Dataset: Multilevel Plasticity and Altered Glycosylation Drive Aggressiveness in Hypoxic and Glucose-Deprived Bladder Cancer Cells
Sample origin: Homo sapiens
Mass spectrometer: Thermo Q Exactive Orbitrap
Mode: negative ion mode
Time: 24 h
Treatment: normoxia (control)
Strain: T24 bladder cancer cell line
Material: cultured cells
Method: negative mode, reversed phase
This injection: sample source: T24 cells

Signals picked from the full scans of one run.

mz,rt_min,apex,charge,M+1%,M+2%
194.956,6.00,5.0e4,-,-,-
118.926,6.00,4.9e4,-,-,-
176.961,6.02,2.0e5,-,-,-
257.177,6.02,1.9e5,-,-,-
187.875,6.02,1.7e5,-,-,-
257.920,6.02,1.3e5,-,-,-
189.872,6.02,1.1e5,-,-,-
214.891,6.02,9.6e4,-,-,-
360.841,6.02,9.3e4,-,-,-
175.018,6.02,8.8e4,-,-,-
180.066,6.02,7.4e4,-,-,-
498.286,6.02,7.3e4,-,-,-
148.967,6.04,2.2e5,-,-,-
405.865,6.04,1.1e5,-,-,-
438.858,6.04,8.7e4,-,-,-
283.192,6.04,6.2e4,-,-,-
283.265,6.04,5.9e4,-,-,-
180.923,6.04,5.6e4,-,-,-
288.937,6.06,6.2e5,-,-,-
214.895,6.06,1.2e5,-,-,-
146.928,6.06,1.0e5,-,-,-
255.161,6.06,8.9e4,-,-,-
144.110,6.06,7.0e4,-,-,-
360.880,6.06,5.1e4,-,-,-
174.942,6.09,2.7e5,-,-,-
130.983,6.09,2.7e5,-,-,-
187.847,6.09,2.1e5,-,-,-
214.863,6.09,1.9e5,-,-,-
174.964,6.09,1.3e5,-,-,-
189.843,6.09,1.3e5,-,-,-
190.913,6.09,1.1e5,-,-,-
253.145,6.09,9.8e4,-,-,-
178.920,6.09,8.1e4,-,-,-
197.874,6.09,6.9e4,-,-,-
308.908,6.09,6.9e4,-,-,-
112.978,6.09,6.9e4,-,-,-
241.879,6.09,6.4e4,-,-,-
183.004,6.09,6.3e4,-,-,-
160.830,6.09,5.9e4,-,-,-
216.859,6.09,5.6e4,-,-,-
162.827,6.09,5.5e4,-,-,-
178.949,6.11,3.6e5,-,-,-
187.877,6.11,1.7e5,-,-,-
324.865,6.11,1.3e5,-,-,-
214.891,6.11,1.1e5,-,-,-
146.955,6.11,8.1e4,-,-,-
276.898,6.11,8.0e4,-,-,-
150.915,6.11,7.8e4,-,-,-
224.890,6.11,6.4e4,-,-,-
252.830,6.11,5.6e4,-,-,-
223.101,6.13,4.6e5,-,-,-
239.129,6.13,2.7e5,-,-,-
189.874,6.13,1.1e5,-,-,-
215.165,6.13,9.0e4,-,-,-
159.066,6.13,7.4e4,-,-,-
464.823,6.13,6.2e4,-,-,-
299.836,6.13,5.7e4,-,-,-
174.948,6.15,1.4e5,-,-,-
290.894,6.15,1.2e5,-,-,-
187.852,6.15,9.0e4,-,-,-
449.849,6.15,8.4e4,-,-,-
227.202,6.15,7.6e4,-,-,-
306.774,6.15,6.6e4,-,-,-
356.926,6.15,5.3e4,-,-,-
372.902,6.17,1.7e5,-,-,-
102.922,6.17,1.5e5,-,-,-
292.891,6.17,1.3e5,-,-,-
326.852,6.17,1.1e5,-,-,-
254.942,6.17,8.5e4,-,-,-
353.871,6.17,6.5e4,-,-,-
114.001,6.17,6.2e4,-,-,-
451.863,6.17,6.0e4,-,-,-
183.992,6.17,5.7e4,-,-,-
193.950,6.17,5.5e4,-,-,-
322.918,6.20,9.0e4,-,-,-
267.161,6.20,8.3e4,-,-,-
329.846,6.20,8.0e4,-,-,-
216.854,6.20,7.3e4,-,-,-
159.979,6.22,3.3e5,-,-,-
101.951,6.22,2.4e5,-,-,-
183.914,6.22,2.0e5,-,-,-
216.885,6.22,8.0e4,-,-,-
315.835,6.22,6.2e4,-,-,-
135.912,6.24,2.1e5,-,-,-
193.877,6.24,1.6e5,-,-,-
326.905,6.24,6.5e4,-,-,-
222.874,6.24,5.7e4,-,-,-
175.968,6.26,5.5e5,-,-,-
192.959,6.26,3.8e5,-,-,-
309.172,6.26,1.6e5,-,-,-
290.935,6.26,9.4e4,-,-,-
174.894,6.26,8.8e4,-,-,-
144.110,6.26,6.8e4,-,-,-
214.796,6.26,6.3e4,-,-,-
296.831,6.26,4.9e4,-,-,-
175.959,6.28,5.4e5,-,-,-
518.834,6.28,8.2e4,-,-,-
173.957,6.28,6.8e4,-,-,-
94.980,6.28,6.5e4,-,-,-
371.870,6.28,5.6e4,-,-,-
